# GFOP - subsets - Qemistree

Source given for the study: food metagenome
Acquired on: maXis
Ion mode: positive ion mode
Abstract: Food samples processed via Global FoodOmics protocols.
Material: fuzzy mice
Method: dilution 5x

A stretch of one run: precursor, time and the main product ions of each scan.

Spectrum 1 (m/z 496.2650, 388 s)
strong [> 25 %] at m/z 184.073.
weak [≤ 25 %] at m/z 125.000, 185.075, 186.076, 311.255.

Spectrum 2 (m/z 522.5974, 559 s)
strong [> 25 %] at m/z 522.598.
weak [≤ 25 %] at m/z 184.074, 270.316, 479.270.

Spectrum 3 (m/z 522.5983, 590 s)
strong [> 25 %] at m/z 522.597.
weak [≤ 25 %] at m/z 184.072, 381.332, 520.579.

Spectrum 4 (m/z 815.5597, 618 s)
strong [> 25 %] at m/z 184.074, 815.559.
weak [≤ 25 %] at m/z 185.078, 631.568, 673.526, 677.553, 771.489.

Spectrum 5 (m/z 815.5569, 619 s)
strong [> 25 %] at m/z 184.074, 815.558.
weak [≤ 25 %] at m/z 185.076, 631.565, 673.516, 677.550.

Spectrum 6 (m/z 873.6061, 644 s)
strong [> 25 %] at m/z 873.603.
weak [≤ 25 %] at m/z 190.899, 268.008, 284.813, 737.503.

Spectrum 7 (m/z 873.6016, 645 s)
strong [> 25 %] at m/z 873.600.
weak [≤ 25 %] at m/z 184.072, 186.122, 190.904, 203.051, 305.983, 505.339, 621.412, 679.456.

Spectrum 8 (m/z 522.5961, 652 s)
strong [> 25 %] at m/z 522.598.
weak [≤ 25 %] at m/z 184.072, 190.904, 191.906, 208.913.

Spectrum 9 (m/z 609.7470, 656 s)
strong [> 25 %] at m/z 609.744.
weak [≤ 25 %] at m/z 563.377.

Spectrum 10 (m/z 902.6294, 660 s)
strong [> 25 %] at m/z 902.622.
weak [≤ 25 %] at m/z 175.131, 190.904, 203.054, 284.815, 447.294, 505.337.

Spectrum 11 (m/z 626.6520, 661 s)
strong [> 25 %] at m/z 623.031, 624.032.
weak [≤ 25 %] at m/z 190.901, 456.986, 541.008, 542.021, 622.036, 623.390, 624.379, 625.036.

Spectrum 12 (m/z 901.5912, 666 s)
strong [> 25 %] at m/z 901.595.
weak [≤ 25 %] at m/z 117.093, 229.142, 359.207, 533.329, 591.369, 649.418, 707.458, 765.495.
